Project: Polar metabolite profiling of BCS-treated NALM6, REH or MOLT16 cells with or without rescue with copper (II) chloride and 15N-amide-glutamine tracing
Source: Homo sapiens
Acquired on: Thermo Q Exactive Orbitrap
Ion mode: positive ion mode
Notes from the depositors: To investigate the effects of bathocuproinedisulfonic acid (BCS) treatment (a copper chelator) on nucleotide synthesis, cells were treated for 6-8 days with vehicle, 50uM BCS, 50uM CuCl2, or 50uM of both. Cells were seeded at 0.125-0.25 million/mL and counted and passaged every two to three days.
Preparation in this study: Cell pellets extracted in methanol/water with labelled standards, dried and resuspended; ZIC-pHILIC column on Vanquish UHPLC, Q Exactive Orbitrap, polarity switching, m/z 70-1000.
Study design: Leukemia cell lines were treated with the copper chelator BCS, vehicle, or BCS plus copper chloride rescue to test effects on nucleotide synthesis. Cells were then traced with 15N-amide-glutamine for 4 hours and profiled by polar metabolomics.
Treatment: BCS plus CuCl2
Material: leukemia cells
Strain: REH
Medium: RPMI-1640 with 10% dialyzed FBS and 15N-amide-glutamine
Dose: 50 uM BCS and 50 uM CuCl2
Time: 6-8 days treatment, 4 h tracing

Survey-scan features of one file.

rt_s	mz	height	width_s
677	387.063	7.2e5	49
677	303.046	2.2e5	16
677	245.193	1.1e5	499
677	146.981	1.0e5	211
677	364.065	9.2e4	10
677	245.040	8.4e4	12
677	569.026	8.4e4	7
678	335.071	9.0e5	15
678	251.087	3.7e5	21
678	382.077	2.8e5	22
678	234.041	1.7e5	41
678	229.081	9.5e4	12
678	251.068	9.0e4	49
678	232.042	8.8e4	34
678	438.123	8.6e4	9
680	164.056	2.4e5	25
680	319.112	1.6e5	18
680	394.107	1.1e5	37
680	261.036	1.1e5	12
681	359.069	4.6e5	18
681	134.045	2.6e5	25
681	362.082	2.5e5	28
681	178.048	1.8e5	12
681	382.108	1.6e5	24
681	200.030	1.4e5	10
681	147.092	7.6e4	328
681	123.100	7.6e4	189
682	363.066	3.8e5	18
682	155.082	2.8e5	33
682	211.035	2.1e5	12
682	181.025	2.1e5	15
682	243.026	2.0e5	13
682	163.072	1.0e5	41
682	469.000	8.3e4	25
682	157.061	8.0e4	24
684	269.037	4.6e5	12
684	308.060	1.7e5	38
684	199.035	1.5e5	12
684	395.997	1.3e5	16
684	280.113	1.0e5	45
684	205.082	9.2e4	12
684	243.072	7.5e4	9
684	310.110	7.5e4	97
685	206.114	5.5e5	34
685	391.043	4.9e5	15
685	365.069	3.9e5	13
685	360.112	3.1e5	15
685	447.018	2.6e5	38
685	355.097	1.5e5	35
685	441.078	1.2e5	34
685	356.081	1.1e5	28
685	168.029	1.1e5	32
685	172.108	9.9e4	19
685	243.049	8.3e4	12
685	330.043	8.2e4	52
685	362.118	7.3e4	9
687	307.065	2.2e5	13
687	329.044	1.8e5	46
687	477.098	1.0e5	33
687	342.080	8.9e4	30
688	495.110	2.0e5	43
690	202.035	2.4e5	16
690	408.005	8.4e4	21
691	189.051	6.7e5	40
691	350.154	3.8e5	12
691	343.052	2.8e5	13
691	482.997	1.5e5	30
691	381.041	1.1e5	10
691	363.150	9.8e4	7
691	446.034	9.1e4	25
691	475.068	8.7e4	12
693	181.009	5.4e5	28
693	242.641	4.7e5	16
693	271.053	1.3e5	46
693	513.120	1.3e5	37
693	183.040	1.2e5	31
693	196.983	8.4e4	22
694	252.992	4.9e5	34
694	361.086	3.3e5	25
694	301.052	1.1e5	16
696	246.000	5.5e5	40
696	645.129	3.5e5	15
696	462.992	1.3e5	30
696	118.079	9.7e4	41
696	512.047	8.8e4	13
696	412.961	7.9e4	10
697	330.028	2.3e5	30
697	251.027	2.1e5	16
697	507.091	9.0e4	10
697	268.966	7.6e4	16
699	451.119	5.0e5	22
699	425.083	1.8e5	19
699	334.984	1.2e5	27
699	290.097	1.1e5	18
700	267.118	1.4e5	31
700	333.042	1.0e5	15
700	261.036	1.0e5	12
702	207.061	4.9e5	59
702	340.078	1.6e5	9
702	230.048	1.2e5	33
